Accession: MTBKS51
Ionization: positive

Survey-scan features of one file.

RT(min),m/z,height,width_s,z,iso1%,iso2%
14.96,223.989,8.8e1,17,-,-,-
14.96,424.366,7.2e1,8,-,-,-
14.96,115.966,4.8e1,29,-,-,-
14.96,552.549,4.6e1,4,1,44,-
14.96,604.566,3.9e1,5,-,-,-
14.96,441.353,3.8e1,6,-,-,-
14.97,529.446,6.7e1,11,-,-,-
14.97,590.567,5.5e1,6,-,-,-
14.97,584.488,4.8e1,10,-,-,-
14.97,578.553,4.7e1,7,-,-,-
14.97,602.564,4.2e1,4,-,-,-
14.97,620.611,3.9e1,12,-,-,-
14.97,488.420,3.6e1,5,-,-,-
14.98,481.458,4.9e1,7,-,-,-
14.98,608.605,4.5e1,10,-,-,-
14.98,790.597,4.3e1,19,-,-,-
14.98,586.458,3.9e1,5,-,-,-
14.99,440.358,9.2e1,9,-,-,-
14.99,622.614,4.6e1,8,-,-,-
14.99,411.360,4.2e1,8,-,-,-
14.99,636.649,3.2e1,5,-,-,-
15.00,566.553,4.6e1,6,-,-,-
15.00,686.531,4.0e1,11,-,-,-
15.00,594.596,3.9e1,4,-,-,-
15.00,512.515,3.3e1,3,-,-,-
15.00,577.543,3.2e1,2,-,-,-
15.00,571.466,6.0e1,10,-,-,-
15.00,379.309,4.5e1,3,-,-,-
15.00,634.621,4.3e1,7,-,-,-
15.01,518.470,7.3e1,13,-,-,-
15.01,498.404,6.6e1,5,-,-,-
15.01,462.406,4.4e1,10,-,-,-
15.01,596.604,3.9e1,3,-,-,-
15.01,174.959,3.5e1,16,-,-,-
15.01,616.577,3.3e1,3,-,-,-
15.02,466.432,9.8e1,22,-,-,-
15.02,454.377,8.5e1,7,-,-,-
15.02,142.993,5.6e1,4,-,-,-
15.02,502.439,4.4e1,6,-,-,-
15.02,440.425,4.3e1,4,-,-,-
15.02,660.511,3.4e1,6,-,-,-
15.03,542.446,7.2e1,15,-,-,-
15.03,467.437,5.3e1,7,-,-,-
15.03,456.455,5.1e1,5,-,-,-
15.03,505.461,4.5e1,4,-,-,-
15.03,531.459,4.5e1,6,-,-,-
15.03,527.440,4.2e1,4,-,-,-
15.03,291.259,3.7e1,5,-,-,-
15.03,624.635,3.2e1,5,-,-,-
15.04,245.882,5.2e1,9,-,-,-
15.04,516.452,5.1e1,7,-,-,-
15.04,149.024,4.6e1,24,-,-,-
15.04,514.444,3.6e1,4,-,-,-
15.04,648.638,3.6e1,12,-,-,-
15.04,435.359,3.4e1,11,-,-,-
15.05,548.517,8.2e1,5,-,-,-
15.05,379.304,4.5e1,4,-,-,-
15.05,286.909,3.8e1,18,-,-,-
15.05,585.475,3.7e1,4,-,-,-
15.05,716.558,3.6e1,4,-,-,-
15.05,565.547,3.6e1,3,-,-,-
15.06,528.424,1.2e2,8,-,-,-
15.06,542.435,8.3e1,9,-,-,-
15.06,408.355,5.7e1,4,-,-,-
15.06,544.481,5.1e1,9,-,-,-
15.06,470.467,5.0e1,10,-,-,-
15.06,558.497,5.0e1,8,-,-,-
15.06,394.348,4.4e1,13,-,-,-
15.06,533.476,3.6e1,4,-,-,-
15.07,616.471,5.4e1,9,-,-,-
15.08,476.420,6.7e1,20,-,-,-
15.08,584.480,4.9e1,5,-,-,-
15.08,494.815,4.7e1,7,-,-,-
15.08,703.549,3.8e1,3,-,-,-
15.08,241.887,3.3e1,5,-,-,-
15.09,580.571,6.1e1,4,-,-,-
15.09,493.460,5.7e1,3,-,-,-
15.09,165.992,5.4e1,13,-,-,-
15.09,591.562,3.2e1,8,-,-,-
15.10,524.507,7.0e1,11,-,-,-
15.10,564.547,6.7e1,7,-,-,-
15.10,530.464,6.4e1,14,-,-,-
15.10,485.379,5.9e1,6,-,-,-
15.10,628.522,5.6e1,4,-,-,-
15.10,149.955,5.3e1,22,-,-,-
15.10,594.587,5.2e1,5,-,-,-
15.10,606.596,5.0e1,4,-,-,-
15.10,487.377,4.7e1,13,-,-,-
15.10,514.435,4.3e1,7,-,-,-
15.10,399.309,3.3e1,4,-,-,-
15.10,433.346,3.3e1,6,-,-,-
15.10,599.480,3.2e1,5,-,-,-
15.11,548.510,8.1e1,17,-,-,-
15.11,498.397,7.4e1,5,-,-,-
15.11,366.321,6.5e1,12,-,-,-
15.11,568.583,4.2e1,3,-,-,-
15.11,575.531,3.8e1,3,-,-,-
15.11,442.438,3.6e1,14,-,-,-
15.12,504.453,7.5e1,29,-,-,-
15.12,521.486,5.4e1,12,-,-,-
15.12,479.433,4.9e1,6,-,-,-
15.12,473.371,4.0e1,5,-,-,-
15.12,151.955,3.3e1,8,-,-,-
15.12,614.487,1.0e2,7,-,-,-
15.12,223.990,9.9e1,63,-,-,-
15.12,498.402,8.4e1,15,-,-,-
15.12,702.539,7.2e1,14,-,-,-
15.12,615.500,6.2e1,6,-,-,-
15.12,380.335,5.2e1,7,-,-,-
15.12,421.353,5.2e1,11,-,-,-
15.12,401.290,4.7e1,5,-,-,-
15.12,593.589,3.6e1,6,-,-,-
15.13,440.363,1.0e2,5,-,-,-
15.13,410.354,9.4e1,18,-,-,-
15.13,621.276,8.9e1,7,-,-,-
15.13,590.564,6.8e1,5,-,-,-
15.13,110.019,5.1e1,50,-,-,-
15.13,790.589,4.8e1,7,-,-,-
15.13,408.358,4.7e1,5,-,-,-
15.13,156.996,4.5e1,6,-,-,-
15.13,547.498,4.0e1,18,-,-,-
15.13,435.367,3.9e1,7,-,-,-
15.14,560.510,6.2e1,4,-,-,-
15.14,580.584,6.1e1,4,-,-,-
15.14,445.320,5.7e1,6,-,-,-
15.14,491.437,5.1e1,16,-,-,-
15.14,672.540,4.4e1,6,-,-,-
15.14,156.992,4.4e1,8,-,-,-
15.14,526.547,3.7e1,4,-,-,-
15.15,452.408,1.0e2,18,-,-,-
15.15,507.473,7.0e1,18,-,-,-
15.15,453.412,5.5e1,3,-,-,-
15.15,286.912,5.0e1,6,-,-,-
15.15,533.370,4.6e1,6,-,-,-
15.15,591.552,4.3e1,9,-,-,-
15.15,512.521,4.2e1,7,1,43,-
15.15,419.339,4.0e1,8,-,-,-
15.15,747.576,3.3e1,9,-,-,-
15.16,526.430,9.7e1,5,-,-,-
15.16,493.447,6.7e1,3,-,-,-
15.16,470.473,6.3e1,8,-,-,-
15.16,473.364,4.7e1,5,-,-,-
15.16,760.581,4.7e1,15,-,-,-
15.16,436.382,4.4e1,4,-,-,-
15.16,368.302,3.7e1,7,-,-,-
15.16,409.354,3.6e1,5,-,-,-
15.16,415.306,3.5e1,9,-,-,-
15.16,457.351,3.1e1,5,-,-,-
15.17,480.455,1.1e2,22,-,-,-
15.17,518.471,9.1e1,12,-,-,-
15.17,546.502,6.7e1,3,-,-,-
15.17,594.580,6.2e1,5,-,-,-
15.17,549.514,5.0e1,8,-,-,-
15.17,408.366,4.9e1,4,-,-,-
15.17,451.399,4.1e1,7,-,-,-
15.17,425.380,3.6e1,10,-,-,-
15.17,621.602,3.4e1,6,-,-,-
15.17,407.338,3.2e1,12,-,-,-
15.17,496.476,1.2e2,6,-,-,-
15.17,396.337,6.6e1,13,-,-,-
15.18,556.452,8.2e1,13,-,-,-
15.18,578.562,7.3e1,15,-,-,-
15.18,462.403,6.2e1,21,-,-,-
15.18,592.581,6.1e1,9,-,-,-
15.18,618.595,5.6e1,4,-,-,-
15.18,383.222,4.9e1,5,-,-,-
15.18,510.410,4.5e1,3,-,-,-
15.18,610.629,4.4e1,4,-,-,-
15.18,644.610,4.1e1,9,-,-,-
15.18,429.322,3.7e1,7,-,-,-
15.19,466.426,1.0e2,9,-,-,-
15.19,497.483,6.6e1,6,-,-,-
15.19,531.465,5.4e1,5,-,-,-
15.19,517.451,4.7e1,5,-,-,-
15.19,156.992,4.6e1,18,-,-,-
15.19,411.351,4.5e1,9,-,-,-
15.19,541.438,4.2e1,3,-,-,-
15.19,114.017,4.1e1,20,-,-,-
15.19,804.615,3.4e1,6,-,-,-
15.20,100.013,8.4e1,47,-,-,-
15.20,560.517,6.8e1,11,-,-,-
15.20,590.557,6.5e1,10,-,-,-
15.20,519.467,6.4e1,13,-,-,-
15.20,549.504,5.9e1,7,-,-,-
15.20,505.452,5.8e1,12,-,-,-
15.20,604.564,4.9e1,4,-,-,-
15.20,636.637,4.7e1,4,-,-,-
15.20,525.523,4.4e1,7,-,-,-
15.20,659.513,4.4e1,21,-,-,-
15.20,448.389,3.7e1,9,-,-,-
15.20,313.240,3.2e1,4,-,-,-
15.21,520.488,1.1e2,16,-,-,-
15.21,498.396,8.3e1,4,-,-,-
15.21,479.438,5.6e1,4,-,-,-
15.21,577.548,4.5e1,9,-,-,-
15.21,357.262,4.1e1,7,-,-,-
15.21,381.210,3.2e1,10,-,-,-
15.22,182.965,1.3e2,44,-,-,-
15.22,494.469,1.2e2,27,-,-,-
15.22,492.455,1.0e2,33,-,-,-
15.22,245.885,6.6e1,4,-,-,-
15.22,101.011,4.8e1,34,-,-,-
15.22,391.290,4.6e1,5,-,-,-
15.22,674.666,3.8e1,3,-,-,-
15.22,313.905,3.2e1,3,-,-,-
15.23,424.370,7.9e1,8,-,-,-
15.23,566.562,6.8e1,20,-,-,-
15.23,558.490,6.4e1,6,-,-,-
15.23,456.457,5.8e1,13,-,-,-
15.23,648.637,5.0e1,11,-,-,-
15.23,172.988,3.2e1,11,-,-,-
15.23,530.464,8.5e1,10,-,-,-
15.23,552.542,7.6e1,6,-,-,-
15.23,716.555,5.8e1,10,-,-,-
15.23,543.446,4.9e1,8,-,-,-
15.23,622.619,4.8e1,4,-,-,-
15.23,450.405,4.2e1,6,-,-,-
15.23,607.606,3.9e1,4,-,-,-
15.24,702.548,8.2e1,5,1,55,-
15.24,401.286,6.7e1,12,1,33,-
15.24,567.572,4.2e1,5,-,-,-
15.24,673.524,3.5e1,6,-,-,-
15.25,746.571,6.0e1,24,-,-,-
15.25,499.390,5.2e1,4,-,-,-
15.25,545.491,5.0e1,9,-,-,-
15.26,518.466,9.1e1,4,-,-,-
15.26,478.440,8.4e1,32,-,-,-
15.26,495.468,7.9e1,13,-,-,-
15.26,487.371,5.9e1,4,-,-,-
15.26,615.498,5.4e1,4,-,-,-
15.26,630.595,4.4e1,9,-,-,-
15.26,565.559,4.2e1,5,-,-,-
15.26,111.326,3.2e1,14,-,-,-
15.27,396.332,8.5e1,7,-,-,-
15.27,604.574,7.7e1,5,1,46,-
15.27,533.488,6.1e1,9,-,-,-
15.27,475.399,5.5e1,5,-,-,-
15.27,554.446,5.4e1,9,-,-,-
15.27,557.470,5.3e1,3,-,-,-
15.27,453.411,4.9e1,4,-,-,-
15.27,425.361,4.8e1,4,-,-,-
15.27,595.595,4.6e1,8,-,-,-
15.27,634.620,4.5e1,8,-,-,-
15.27,291.255,3.7e1,7,-,-,-
15.27,717.558,3.3e1,8,-,-,-
15.28,520.491,1.2e2,7,-,-,-
15.28,526.435,1.1e2,19,-,-,-
15.28,492.459,1.1e2,5,-,-,-
15.28,564.542,9.1e1,9,-,-,-
15.28,576.546,8.0e1,16,-,-,-
15.28,592.576,7.7e1,9,-,-,-
15.28,101.509,6.0e1,27,-,-,-
15.28,525.512,5.6e1,4,-,-,-
15.28,379.303,5.5e1,8,-,-,-
15.28,551.528,5.5e1,4,-,-,-
15.28,383.218,4.9e1,8,-,-,-
15.28,539.529,4.7e1,4,-,-,-
15.28,662.646,4.7e1,5,1,57,-
15.28,554.563,3.9e1,4,-,-,-
15.28,568.453,3.7e1,6,-,-,-
15.28,703.538,3.3e1,3,-,-,-
15.28,368.313,3.2e1,4,-,-,-
15.29,149.026,5.0e1,33,-,-,-
15.29,394.352,4.9e1,3,-,-,-
15.29,113.017,1.2e2,46,-,-,-
15.29,115.967,8.2e1,44,-,-,-
15.29,487.376,7.5e1,3,-,-,-
15.29,519.468,7.5e1,11,-,-,-
15.29,594.595,7.2e1,4,-,-,-
15.29,580.579,7.0e1,11,-,-,-
15.29,165.992,6.3e1,30,-,-,-
15.29,111.280,5.0e1,17,-,-,-
15.29,313.906,4.3e1,8,-,-,-
15.29,117.963,3.9e1,30,-,-,-
15.30,524.517,1.1e2,12,-,-,-
15.30,571.471,7.3e1,3,-,-,-
15.30,366.319,6.7e1,10,-,-,-
15.30,505.444,5.7e1,4,-,-,-
15.30,467.424,5.6e1,4,-,-,-
15.30,453.793,5.6e1,6,-,-,-
15.30,357.259,4.3e1,5,-,-,-
15.30,660.508,4.0e1,9,-,-,-
15.30,282.276,3.9e1,4,-,-,-
15.30,644.624,3.8e1,6,-,-,-
15.30,609.614,3.4e1,4,-,-,-
15.31,658.511,8.3e1,6,-,-,-
15.31,423.351,7.5e1,17,-,-,-
15.31,469.447,6.7e1,17,-,-,-
15.31,448.377,3.8e1,4,-,-,-
15.31,513.513,3.5e1,5,-,-,-
15.32,588.546,7.8e1,7,1,58,-
15.32,443.340,5.5e1,7,-,-,-
15.32,471.369,3.7e1,5,-,-,-
15.32,617.469,3.2e1,3,-,-,-
15.33,142.992,6.8e1,39,-,-,-
15.33,561.518,5.8e1,7,-,-,-
15.33,585.487,5.0e1,3,-,-,-
15.33,461.382,4.7e1,15,-,-,-
15.33,577.411,3.9e1,4,-,-,-
15.33,149.955,3.8e1,6,-,-,-
15.34,518.474,9.4e1,4,-,-,-
15.34,521.490,7.2e1,8,-,-,-
15.35,112.519,1.1e2,51,-,-,-
15.35,572.453,1.0e2,3,-,-,-
15.35,512.418,9.8e1,19,-,-,-
15.35,600.514,9.1e1,3,-,-,-
15.35,468.389,7.8e1,5,-,-,-
15.35,549.511,7.2e1,7,-,-,-
15.35,484.492,6.2e1,21,-,-,-
15.35,380.325,5.6e1,3,-,-,-
15.35,429.315,4.0e1,7,-,-,-
15.35,554.177,3.9e1,4,-,-,-
15.35,467.354,3.5e1,5,-,-,-
15.35,284.912,1.0e2,33,-,-,-
15.35,594.590,8.5e1,4,-,-,-
15.35,505.451,6.6e1,6,-,-,-
15.35,636.641,5.4e1,12,-,-,-
15.35,565.549,5.1e1,6,-,-,-
15.35,553.542,4.8e1,5,-,-,-
15.35,149.023,4.5e1,4,-,-,-
15.35,302.899,3.9e1,16,-,-,-
15.36,510.497,1.3e2,14,1,48,-
15.36,480.451,1.2e2,22,-,-,-
15.36,492.456,9.5e1,14,-,-,-
15.36,396.338,7.6e1,7,-,-,-
15.36,540.449,7.5e1,2,-,-,-
15.36,371.105,7.1e1,6,-,-,-
15.36,580.570,6.9e1,3,-,-,-
15.36,465.411,6.6e1,13,-,-,-
15.36,615.497,6.5e1,6,-,-,-
15.36,453.415,6.1e1,5,-,-,-
15.36,650.653,5.1e1,5,-,-,-
15.36,435.361,4.9e1,12,-,-,-
15.36,515.429,4.5e1,11,-,-,-
15.36,635.611,4.3e1,5,-,-,-
15.36,412.391,3.9e1,3,-,-,-
15.36,474.399,3.5e1,4,-,-,-
15.36,590.424,3.1e1,5,-,-,-
15.37,507.473,7.9e1,4,-,-,-
15.37,481.452,7.0e1,14,-,-,-
15.37,476.416,6.6e1,19,-,-,-
15.37,453.408,6.2e1,4,-,-,-
15.37,463.395,5.8e1,8,-,-,-
15.37,453.789,5.1e1,16,-,-,-
15.37,256.914,4.1e1,3,-,-,-
15.37,568.200,3.9e1,6,-,-,-
15.37,363.284,3.8e1,8,-,-,-
15.38,145.957,7.4e1,46,-,-,-
15.38,588.551,7.2e1,5,-,-,-
15.38,598.516,7.1e1,4,-,-,-
15.38,519.458,6.4e1,4,-,-,-
15.38,603.552,5.6e1,4,-,-,-
15.38,441.339,5.6e1,4,-,-,-
15.38,790.593,5.0e1,18,-,-,-
15.38,397.342,3.7e1,7,-,-,-
15.38,313.242,3.4e1,7,-,-,-
15.39,588.539,7.5e1,4,-,-,-
15.39,504.450,7.4e1,7,-,-,-
15.39,245.886,5.1e1,4,-,-,-
15.39,409.354,4.3e1,11,-,-,-
15.39,673.537,3.7e1,6,-,-,-
15.39,402.287,3.2e1,13,-,-,-
15.40,466.425,1.0e2,3,-,-,-
15.40,357.266,6.3e1,7,-,-,-
15.40,459.352,6.2e1,8,-,-,-
15.40,575.414,3.8e1,5,-,-,-
15.41,182.964,1.2e2,4,-,-,-
15.41,584.488,9.0e1,5,-,-,-
15.41,606.592,8.3e1,19,-,-,-
15.41,511.503,8.1e1,6,-,-,-
15.41,498.396,8.0e1,11,-,-,-
15.41,487.373,7.0e1,4,-,-,-
15.41,660.631,4.9e1,4,-,-,-
15.41,593.576,4.3e1,10,-,-,-
15.41,282.281,3.4e1,4,-,-,-
15.41,410.351,1.0e2,15,-,-,-
15.41,608.612,7.4e1,5,-,-,-
15.41,703.559,4.7e1,5,-,-,-
15.41,352.305,3.1e1,5,-,-,-
15.42,186.985,1.1e2,6,-,-,-
15.42,552.540,9.2e1,7,-,-,-
15.42,558.509,8.2e1,6,-,-,-
15.42,622.619,7.6e1,9,-,-,-
15.42,516.445,6.6e1,12,-,-,-
15.42,479.430,6.4e1,17,-,-,-
15.42,436.381,6.1e1,14,-,-,-
15.42,501.397,5.2e1,4,-,-,-
15.42,672.521,4.7e1,4,-,-,-
15.42,514.531,4.4e1,4,-,-,-
15.42,336.295,4.3e1,8,-,-,-
15.42,637.655,3.9e1,3,-,-,-
15.43,526.431,1.0e2,3,1,56,-
15.43,600.472,7.8e1,4,-,-,-
15.43,598.502,7.3e1,3,-,-,-
15.43,648.630,6.5e1,7,-,-,-
15.43,456.452,4.9e1,4,-,-,-
15.43,286.906,4.5e1,10,-,-,-
15.43,415.300,4.4e1,6,-,-,-
15.43,393.323,3.3e1,5,-,-,-
15.44,440.357,1.3e2,4,-,-,-
